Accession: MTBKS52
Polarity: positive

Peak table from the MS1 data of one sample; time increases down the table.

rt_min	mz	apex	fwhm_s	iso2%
8.28	102.093	6.1e0	6	-
8.29	111.983	2.1e1	3	-
8.32	141.957	5.8e1	5	-
8.32	110.020	5.7e1	10	-
8.34	165.976	1.2e1	4	-
8.35	158.008	2.5e1	5	-
8.35	304.879	6.9e0	4	-
8.35	159.973	2.4e1	5	-
8.35	284.903	6.1e0	5	-
8.36	208.964	6.1e0	5	-
8.37	102.099	6.8e0	5	-
8.38	115.965	1.2e1	3	-
8.38	119.052	5.7e0	5	-
8.39	139.993	1.7e1	5	-
8.41	182.982	4.2e1	7	-
8.43	141.960	7.3e1	9	-
8.46	258.899	2.4e1	3	-
8.46	113.019	1.8e1	5	-
8.46	143.039	1.0e1	6	-
8.47	112.517	1.5e1	11	-
8.47	100.018	7.8e0	3	-
8.47	170.985	4.6e0	6	-
8.48	176.972	1.5e1	4	-
8.49	113.964	4.4e1	8	-
8.49	139.990	1.7e1	5	-
8.50	112.958	1.4e1	5	-
8.52	110.020	5.7e1	8	-
8.52	111.980	1.6e1	8	-
8.52	171.155	8.1e0	3	-
8.52	171.999	3.4e1	5	-
8.52	126.978	5.1e0	4	-
8.53	100.012	7.0e0	3	-
8.53	145.916	6.1e0	5	-
8.54	113.016	2.0e1	5	-
8.55	111.521	3.0e1	7	-
8.56	113.969	3.9e1	4	-
8.57	172.982	2.8e1	4	-
8.57	201.001	2.0e1	3	-
8.57	187.960	1.4e1	6	-
8.58	148.957	7.1e0	5	-
8.60	141.963	6.9e1	12	-
8.60	145.947	1.5e1	6	-
8.61	102.009	9.8e0	4	-
8.61	242.878	6.1e0	7	-
8.62	169.979	2.2e1	5	-
8.62	102.090	7.1e0	6	-
8.63	112.519	1.9e1	6	-
8.64	158.001	2.4e1	4	-
8.65	129.047	8.8e0	3	-
8.65	208.953	8.1e0	8	-
8.67	143.959	2.6e1	4	-
8.67	149.970	1.6e1	4	-
8.67	115.965	1.0e1	9	-
8.67	160.965	8.1e0	6	-
8.67	131.965	8.1e0	6	-
8.68	100.511	2.8e1	4	-
8.68	113.012	1.2e1	4	-
8.68	125.970	9.1e0	4	-
8.69	140.995	1.7e1	4	-
8.70	156.969	2.8e1	9	-
8.70	112.970	1.3e1	4	-
8.70	140.964	1.3e1	4	-
8.70	126.983	4.1e0	5	-
8.71	113.965	4.4e1	16	-
8.71	169.970	1.5e1	5	-
8.71	142.961	1.4e1	3	-
8.72	128.951	3.7e1	4	-
8.72	144.988	1.0e1	4	-
8.74	236.941	1.9e1	5	-
8.74	113.020	1.7e1	4	-
8.74	130.002	1.3e1	4	-
8.74	115.980	9.1e0	3	-
8.75	128.956	4.7e1	6	-
8.76	139.024	1.9e1	8	-
8.76	137.981	3.7e0	6	-
8.77	109.017	5.1e0	7	-
8.78	154.995	3.4e1	3	-
8.78	112.959	1.2e1	7	-
8.79	126.967	7.1e0	3	-
8.79	114.973	1.4e1	6	-
8.81	102.040	7.1e0	6	-
8.82	153.981	9.8e0	5	-
8.83	113.016	1.8e1	3	-
8.84	100.522	1.2e1	5	-
8.84	102.508	7.5e0	3	-
8.85	111.522	3.3e1	19	-
8.85	101.076	1.3e1	6	-
8.85	110.520	1.4e1	6	-
8.85	125.979	6.1e0	6	-
8.86	110.020	6.3e1	39	-
8.86	145.939	1.6e1	4	-
8.87	141.961	7.9e1	3	-
8.87	128.954	3.9e1	5	-
8.88	113.967	4.8e1	7	-
8.88	111.984	1.5e1	2	-
8.89	112.517	1.7e1	5	-
8.90	119.059	5.1e0	5	-
8.91	127.977	5.1e0	4	-
8.91	109.527	5.1e0	3	-
8.93	102.029	1.9e1	6	-
8.93	126.971	1.1e1	4	-
8.94	184.990	4.9e1	10	-
8.94	140.992	1.4e1	6	-
8.95	100.508	3.1e1	5	-
8.95	169.982	3.0e1	4	-
8.95	171.995	2.4e1	4	-
8.95	114.033	4.1e0	5	-
8.95	182.984	3.7e1	7	-
8.96	143.977	1.4e1	3	-
8.96	204.981	8.1e0	4	-
8.97	171.142	4.1e0	5	-
8.99	303.887	3.0e1	5	-
9.01	114.982	8.9e0	5	-
9.02	100.514	3.0e1	4	-
9.05	112.516	1.5e1	5	-
9.06	795.333	5.0e1	6	-
9.06	258.874	1.8e1	3	-
9.06	119.064	7.1e0	4	-
9.06	282.896	1.4e1	4	-
9.07	488.268	2.0e1	4	-
9.07	113.014	1.7e1	11	-
9.07	157.034	7.3e0	4	-
9.08	113.965	6.7e1	7	-
9.08	105.076	4.2e1	6	-
9.08	100.508	2.9e1	9	-
9.08	143.973	2.2e1	4	-
9.10	153.972	1.3e1	7	-
9.11	182.979	3.6e1	5	-
9.12	121.069	3.7e1	6	-
9.12	112.965	1.8e1	10	-
9.12	115.967	1.6e1	6	-
9.12	140.998	1.5e1	4	-
9.14	141.965	7.3e1	11	-
9.14	412.161	8.1e0	4	-
9.15	105.071	3.6e1	6	-
9.15	149.957	1.8e1	6	-
9.15	139.981	1.8e1	3	-
9.15	386.182	9.1e0	3	-
9.17	143.962	2.5e1	4	-
9.17	790.403	1.9e1	5	-
9.17	117.934	1.1e1	4	-
9.19	432.239	7.8e1	4	-
9.19	101.509	8.0e0	4	-
9.20	158.003	3.1e1	5	-
9.20	487.098	2.0e1	5	-
9.20	223.981	1.4e1	3	-
9.20	489.086	1.2e1	2	-
9.21	113.017	2.2e1	5	-
9.23	169.977	1.6e1	5	-
9.23	102.037	8.5e0	3	-
9.23	184.993	5.5e1	5	-
9.24	147.976	1.4e1	5	-
9.25	151.961	4.1e0	3	-
9.27	110.522	1.0e1	10	-
9.28	114.965	6.0e0	4	-
9.28	127.963	5.1e0	5	-
9.31	113.967	4.7e1	9	-
9.31	101.040	1.2e1	8	-
9.31	284.927	8.1e0	5	-
9.32	142.972	1.1e1	6	-
9.32	256.890	6.3e0	4	-
9.32	126.967	6.1e0	4	-
9.33	260.899	7.1e0	3	-
9.34	109.024	9.1e0	3	-
9.34	117.924	6.1e0	3	-
9.34	241.888	4.7e1	6	-
9.34	159.972	3.7e1	5	-
9.36	130.007	1.8e1	3	-
9.36	117.967	5.1e0	3	-
9.37	154.997	2.7e1	5	-
9.38	149.975	1.3e1	3	-
9.39	111.976	1.3e1	9	-
9.39	102.029	1.3e1	6	-
9.39	100.510	2.9e1	6	-
9.41	101.079	1.0e1	4	-
9.42	236.924	8.2e0	4	-
9.43	200.994	1.2e1	5	-
9.44	111.521	3.6e1	4	-
9.45	113.964	4.9e1	8	-
9.45	169.987	1.9e1	4	-
9.45	114.960	4.1e0	4	-
9.46	153.976	1.5e1	5	-
9.46	101.040	6.5e0	9	-
9.47	157.031	9.3e0	4	-
9.49	182.985	4.1e1	8	-
9.49	140.005	1.2e1	5	-
9.50	201.009	1.8e1	3	-
9.51	145.938	1.6e1	6	-
9.52	111.520	3.3e1	3	-
9.52	115.974	1.0e1	4	-
9.53	172.985	2.5e1	3	-
9.54	139.021	1.2e1	5	-
9.54	109.515	7.1e0	3	-
9.54	239.929	3.0e0	5	-
9.55	182.979	3.9e1	7	-
9.55	139.978	2.6e1	5	-
9.56	113.965	4.0e1	4	-
9.56	147.955	9.0e0	7	-
9.59	171.996	3.5e1	7	-
9.61	149.951	1.5e1	5	-
